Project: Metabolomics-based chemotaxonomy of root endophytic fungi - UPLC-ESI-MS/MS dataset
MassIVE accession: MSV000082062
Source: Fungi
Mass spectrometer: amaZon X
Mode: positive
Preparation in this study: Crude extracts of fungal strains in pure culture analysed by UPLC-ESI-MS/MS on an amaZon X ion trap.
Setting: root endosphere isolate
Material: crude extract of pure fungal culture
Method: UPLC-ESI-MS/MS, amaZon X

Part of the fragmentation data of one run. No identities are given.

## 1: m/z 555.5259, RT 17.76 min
288.0844 8
302.2092 12
303.1154 9
349.1467 10
361.1585 13
393.0532 8
405.2277 13
449.1296 10
455.3031 8
467.1713 44
490.0843 11
493.1531 11
511.2307 100
512.2709 10
515.1030 11
536.8038 16
537.2270 13
538.7979 20

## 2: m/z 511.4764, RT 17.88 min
231.1662 22
283.1623 16
305.0237 12
332.0851 12
361.1163 15
379.1436 25
381.2409 17
387.1156 13
423.1855 20
444.7100 20
445.7490 17
447.1165 12
449.2955 19
467.2063 100
468.2362 40
469.1014 29
488.8029 28
503.1790 11

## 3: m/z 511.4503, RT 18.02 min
213.1159 34
239.8969 29
323.1158 36
339.1162 53
360.1154 33
368.8973 34
379.1820 31
418.2660 43
420.3431 35
446.2722 29
453.8035 36
467.1444 100
487.4615 31
488.2346 33
491.1872 40
493.5374 63
501.5896 52
502.1966 33

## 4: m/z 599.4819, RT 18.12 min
307.2093 15
317.0994 13
337.0557 16
345.0928 12
423.2416 23
467.1408 17
509.5409 19
511.2435 12
537.2118 19
539.0847 14
541.4347 15
544.4753 26
555.1879 100
556.3022 32
562.5137 13
576.9148 17
580.5325 57
588.6478 16

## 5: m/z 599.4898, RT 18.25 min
259.0946 15
317.3345 13
423.1660 21
440.3032 12
454.4929 12
467.1531 19
493.1455 18
511.2639 37
537.2100 47
538.1991 15
541.3846 25
555.2161 100
556.2600 37
579.0228 12
580.5435 75
581.3472 18
591.1880 17
597.1698 25

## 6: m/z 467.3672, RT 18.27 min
283.1580 39
332.1656 24
335.0522 42
339.1361 24
366.9922 47
385.2239 23
405.2512 55
421.2033 26
423.2565 100
424.2014 46
425.2621 40
435.3067 28
435.8398 23
448.0498 43
448.9257 25
450.2624 25
451.3642 36
455.7939 24

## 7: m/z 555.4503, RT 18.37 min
214.9594 16
256.9926 23
308.2407 20
361.0287 18
390.2407 17
405.0867 26
449.1843 29
455.1344 26
456.1755 16
467.1010 23
474.1762 17
489.6782 19
504.2719 18
511.1691 100
511.3205 20
513.5229 22
535.9290 25
538.0953 37

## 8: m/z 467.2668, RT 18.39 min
196.0531 26
221.9983 26
283.0021 25
317.1950 43
329.1024 24
378.6785 31
379.0555 32
384.3672 29
403.1237 59
405.2570 62
406.1105 39
420.7110 30
423.2574 100
424.7007 31
432.1636 46
441.9950 34
442.6598 31
445.3377 70

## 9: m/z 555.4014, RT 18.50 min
361.1970 16
389.2025 11
405.0951 16
449.1662 14
450.2169 11
455.1968 15
492.7012 14
493.2115 23
509.3146 16
511.2371 100
512.2789 23
512.6968 14
513.5872 13
536.3174 17
537.1152 10
537.7677 10
547.5219 13
548.9119 13

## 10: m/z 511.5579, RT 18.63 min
378.3034 31
448.1815 38
460.1804 28
465.7158 25
466.1733 40
467.2450 100
468.1976 24
473.7411 25
485.2853 34
487.7409 30
488.7552 86
492.1557 36
492.6810 26
492.9539 26
496.1728 32
502.0191 25
503.5531 24
506.3440 23

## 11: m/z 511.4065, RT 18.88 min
252.1160 23
317.1596 20
347.2429 24
405.0983 38
423.1652 26
424.0992 27
437.1817 38
451.3688 23
456.0222 21
467.2538 100
474.2677 28
484.3915 20
487.0523 34
492.2511 61
493.0955 29
495.8693 30
500.9447 30
509.7483 25

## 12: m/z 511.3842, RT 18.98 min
232.9281 25
335.1671 33
407.0221 25
442.0871 27
446.3343 33
449.0830 59
467.1243 100
467.4106 28
468.2295 30
477.7722 33
480.8970 38
489.2721 25
492.1582 51
493.5128 26
494.1436 44
496.3344 27
501.4522 34
509.1933 27

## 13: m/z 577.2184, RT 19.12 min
177.0425 75
188.7910 43
188.9850 38
221.0198 79
239.1285 90
283.1383 37
313.1775 40
339.0181 100
357.2406 49
383.1476 66
396.8035 46
445.2292 66
471.1936 49
489.1507 65
493.3034 68
533.2587 75
535.0801 53
562.2098 52

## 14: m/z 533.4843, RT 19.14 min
171.0954 42
176.9904 56
189.0878 31
251.0591 21
265.0948 22
283.0349 19
295.1009 21
313.2101 23
339.1580 31
383.1004 34
401.2032 30
427.1938 27
428.2405 23
445.2882 56
489.2126 100
490.1778 28
509.8429 21
515.5759 25

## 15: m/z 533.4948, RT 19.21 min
177.0508 31
195.0657 31
207.0628 22
214.9554 34
220.8815 21
239.1576 26
240.0217 17
265.0647 16
283.0990 22
295.1960 30
367.9280 27
370.9906 21
383.2286 41
427.1507 39
445.2611 68
489.1713 100
512.0550 15
515.1898 39

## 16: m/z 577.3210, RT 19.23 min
175.1063 33
177.0402 67
189.0443 37
215.0639 37
239.0798 100
240.0528 26
251.1057 29
256.9907 32
283.0509 36
283.2293 28
295.1469 35
327.0506 48
339.1669 29
353.1160 34
355.0417 26
489.2209 51
533.2267 49
560.4922 26

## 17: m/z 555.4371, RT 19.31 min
214.1156 60
330.8568 43
361.0843 35
405.0589 45
449.0844 36
450.4292 27
467.1248 23
473.9284 34
491.3857 25
510.7408 32
511.1353 100
526.5846 33
528.4595 23
530.9282 28
533.7097 41
538.3660 31
545.0111 30
546.3661 26

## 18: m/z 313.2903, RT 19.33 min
109.1489 89
121.0261 30
123.1277 61
144.9593 30
177.1124 48
204.0220 30
208.8973 34
212.8972 41
214.0161 75
236.0734 32
237.1108 42
239.1054 67
257.1875 100
258.1422 75
284.1608 51
293.8075 34
294.2421 34
297.3343 41
